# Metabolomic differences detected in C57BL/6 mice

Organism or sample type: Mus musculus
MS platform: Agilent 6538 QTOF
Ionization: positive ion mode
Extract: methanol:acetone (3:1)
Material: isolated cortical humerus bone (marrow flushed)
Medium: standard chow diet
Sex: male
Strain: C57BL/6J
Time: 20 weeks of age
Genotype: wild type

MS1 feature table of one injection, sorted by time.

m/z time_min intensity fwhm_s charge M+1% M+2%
345.902 2.43 4.4e3 20 - - -
311.923 2.43 3.5e3 20 - - -
702.831 2.43 3.4e3 7 - - -
508.915 2.43 3.3e3 20 - - -
685.842 2.43 3.2e3 15 - - -
372.943 2.43 3.1e3 25 - - -
821.808 2.43 2.7e3 11 - - -
770.812 2.43 2.4e3 10 - - -
865.836 2.43 2.3e3 12 - - -
889.793 2.43 2.1e3 11 - - -
745.855 2.43 1.9e3 16 - - -
475.799 2.46 1.0e4 15 2 90 -
532.869 2.46 5.5e3 11 - - -
929.602 2.46 4.0e3 20 - - -
189.067 2.46 3.5e3 15 - - -
736.831 2.46 3.4e3 12 - - -
668.844 2.46 2.9e3 18 - - -
490.314 2.46 2.9e3 35 - - -
729.861 2.46 2.7e3 12 - - -
274.121 2.46 2.5e3 12 - - -
753.826 2.46 2.4e3 14 - - -
554.863 2.46 2.4e3 31 - - -
390.177 2.46 2.4e3 8 - - -
797.858 2.46 2.3e3 10 - - -
477.294 2.46 2.3e3 19 - - -
496.827 2.46 2.2e3 14 - - -
571.177 2.46 1.8e3 22 - - -
467.287 2.46 1.8e3 11 - - -
231.117 2.46 1.5e3 14 - - -
890.854 2.46 1.4e3 12 - - -
275.107 2.48 7.2e3 18 - - -
447.894 2.48 6.3e3 18 - - -
628.336 2.48 5.6e3 26 1 38 -
600.860 2.48 4.0e3 16 - - -
712.871 2.48 3.1e3 18 - - -
550.620 2.48 2.8e3 42 - - -
780.867 2.48 2.6e3 15 - - -
259.909 2.48 2.1e3 11 - - -
950.816 2.48 2.1e3 10 - - -
940.786 2.48 1.9e3 12 - - -
1036.633 2.48 1.8e3 8 - - -
721.561 2.48 1.7e3 8 - - -
957.783 2.48 1.5e3 5 - - -
486.264 2.50 1.0e4 7 2 48 -
551.305 2.50 6.6e3 35 2 80 -
379.913 2.50 4.9e3 19 - - -
154.082 2.50 4.3e3 15 - - -
885.565 2.50 4.2e3 14 - - -
268.958 2.50 3.9e3 14 - - -
234.108 2.50 3.4e3 15 - - -
475.298 2.50 3.3e3 25 - - -
423.934 2.50 2.7e3 14 - - -
297.974 2.50 2.7e3 12 - - -
804.819 2.50 2.6e3 14 - - -
559.913 2.50 2.6e3 19 - - -
405.164 2.50 2.5e3 33 - - -
228.118 2.50 2.3e3 22 - - -
230.097 2.50 2.3e3 14 - - -
872.807 2.50 2.1e3 15 - - -
465.260 2.50 1.9e3 16 - - -
916.835 2.50 1.9e3 12 - - -
343.126 2.50 1.9e3 22 - - -
763.866 2.50 1.9e3 16 - - -
1001.550 2.50 1.6e3 10 - - -
200.157 2.50 1.6e3 15 - - -
796.857 2.50 1.5e3 7 - - -
454.276 2.52 8.3e3 12 2 47 -
287.142 2.52 5.8e3 48 - - -
515.882 2.52 4.1e3 15 - - -
491.924 2.52 4.0e3 16 - - -
583.873 2.52 3.9e3 14 - - -
216.918 2.52 3.7e3 19 - - -
319.953 2.52 3.6e3 12 - - -
123.939 2.52 2.9e3 14 - - -
235.980 2.52 2.9e3 5 - - -
256.957 2.52 2.5e3 10 - - -
407.217 2.52 2.5e3 15 - - -
780.857 2.52 2.2e3 11 - - -
323.102 2.52 2.1e3 10 - - -
848.845 2.52 1.9e3 15 - - -
711.878 2.52 1.6e3 16 - - -
847.841 2.52 1.6e3 15 - - -
967.827 2.52 1.5e3 5 - - -
200.970 2.55 1.1e4 52 - - -
315.002 2.55 4.8e3 11 - - -
434.750 2.55 4.6e3 7 - - -
387.941 2.55 3.3e3 12 - - -
540.846 2.55 2.9e3 11 - - -
685.350 2.55 2.8e3 16 - - -
855.815 2.55 2.2e3 10 - - -
861.485 2.55 2.1e3 11 - - -
787.831 2.55 2.1e3 10 - - -
333.144 2.55 2.0e3 16 - - -
899.842 2.55 2.0e3 12 - - -
557.874 2.55 1.9e3 5 - - -
625.863 2.55 1.9e3 7 - - -
523.915 2.55 1.9e3 8 - - -
183.010 2.55 1.8e3 35 - - -
302.965 2.57 6.8e3 12 - - -
362.917 2.57 5.3e3 7 - - -
430.908 2.57 5.0e3 11 - - -
326.373 2.57 4.7e3 31 - - -
294.932 2.57 3.4e3 12 - - -
719.843 2.57 3.2e3 8 - - -
497.315 2.57 3.0e3 16 - - -
554.364 2.57 2.9e3 35 - - -
651.855 2.57 2.8e3 11 - - -
438.937 2.57 2.7e3 7 - - -
566.880 2.57 2.7e3 7 - - -
490.306 2.57 2.6e3 15 - - -
404.926 2.57 2.5e3 7 - - -
280.981 2.57 2.3e3 5 - - -
250.950 2.57 2.3e3 5 - - -
831.859 2.57 2.2e3 8 - - -
414.981 2.57 1.9e3 15 - - -
678.892 2.57 1.6e3 7 - - -
212.140 2.59 1.3e4 72 1 23 -
198.125 2.59 4.6e3 49 - - -
370.951 2.59 4.4e3 8 - - -
242.922 2.59 3.6e3 8 - - -
474.934 2.59 3.1e3 14 - - -
556.298 2.59 3.1e3 8 - - -
169.032 2.59 2.7e3 22 - - -
518.833 2.59 2.2e3 30 - - -
397.216 2.59 1.9e3 11 - - -
346.989 2.59 1.9e3 8 - - -
489.298 2.59 1.9e3 14 - - -
597.336 2.59 1.6e3 11 - - -
288.144 2.59 1.6e3 18 - - -
482.964 2.59 1.6e3 7 - - -
461.188 2.61 7.4e3 12 - - -
298.340 2.61 7.2e3 31 1 24 -
504.820 2.61 5.1e3 11 2 55 -
415.186 2.61 4.8e3 12 - - -
519.332 2.61 2.7e3 27 - - -
1007.581 2.61 2.5e3 12 - - -
505.797 2.61 1.9e3 10 - - -
107.070 2.61 1.4e3 11 - - -
476.292 2.64 1.0e4 16 2 52 -
361.005 2.64 9.3e3 7 - - -
515.282 2.64 7.4e3 11 1 47 -
257.069 2.64 5.9e3 14 - - -
517.004 2.64 3.7e3 8 - - -
385.171 2.64 3.4e3 19 - - -
555.232 2.64 2.5e3 20 - - -
972.633 2.64 2.3e3 22 - - -
993.565 2.66 1.1e4 15 1 55 31
428.990 2.66 7.7e3 7 - - -
371.011 2.66 6.3e3 7 - - -
493.043 2.66 4.2e3 10 - - -
529.030 2.66 2.9e3 8 - - -
518.334 2.66 2.9e3 37 2 90 -
360.357 2.66 2.5e3 12 - - -
484.279 2.66 2.4e3 11 - - -
588.031 2.66 1.5e3 10 - - -
332.325 2.68 9.1e3 34 - - -
787.099 2.68 8.8e3 8 1 36 -
503.056 2.68 6.3e3 11 - - -
497.044 2.68 6.1e3 7 - - -
809.087 2.68 4.7e3 7 - - -
661.068 2.68 4.5e3 8 - - -
719.050 2.68 3.8e3 7 - - -
624.029 2.68 2.5e3 11 - - -
973.634 2.68 2.4e3 8 - - -
819.089 2.68 2.4e3 5 - - -
651.065 2.68 2.4e3 7 - - -
279.142 2.68 2.3e3 14 - - -
905.512 2.68 2.2e3 29 1 68 -
611.314 2.68 2.2e3 12 - - -
980.597 2.68 1.9e3 29 - - -
491.030 2.68 1.4e3 15 - - -
919.144 2.71 9.1e3 8 1 36 -
472.066 2.71 7.1e3 10 - - -
671.094 2.71 6.8e3 11 1 37 -
573.315 2.71 5.3e3 30 2 66 -
607.040 2.71 5.0e3 8 - - -
829.112 2.71 4.9e3 7 - - -
270.311 2.71 4.7e3 33 - - -
941.124 2.71 3.6e3 7 - - -
793.111 2.71 3.2e3 10 - - -
1077.156 2.71 3.2e3 5 - - -
1209.196 2.71 2.2e3 5 - - -
467.242 2.71 1.8e3 11 - - -
914.085 2.71 1.4e3 5 - - -
893.163 2.73 1.2e4 22 - - -
1051.186 2.73 6.5e3 8 1 40 -
584.284 2.73 3.4e3 10 - - -
479.317 2.73 3.3e3 8 - - -
872.078 2.73 3.1e3 5 - - -
466.010 2.73 2.4e3 11 - - -
1162.137 2.73 2.1e3 8 - - -
1183.226 2.73 1.9e3 18 - - -
930.592 2.73 1.8e3 8 - - -
743.141 2.73 1.8e3 8 - - -
951.130 2.73 1.8e3 5 - - -
756.071 2.73 1.7e3 7 - - -
1221.140 2.73 1.6e3 5 - - -
556.044 2.75 1.1e4 12 1 24 -
304.292 2.75 9.3e3 38 - - -
714.060 2.75 8.2e3 11 1 25 -
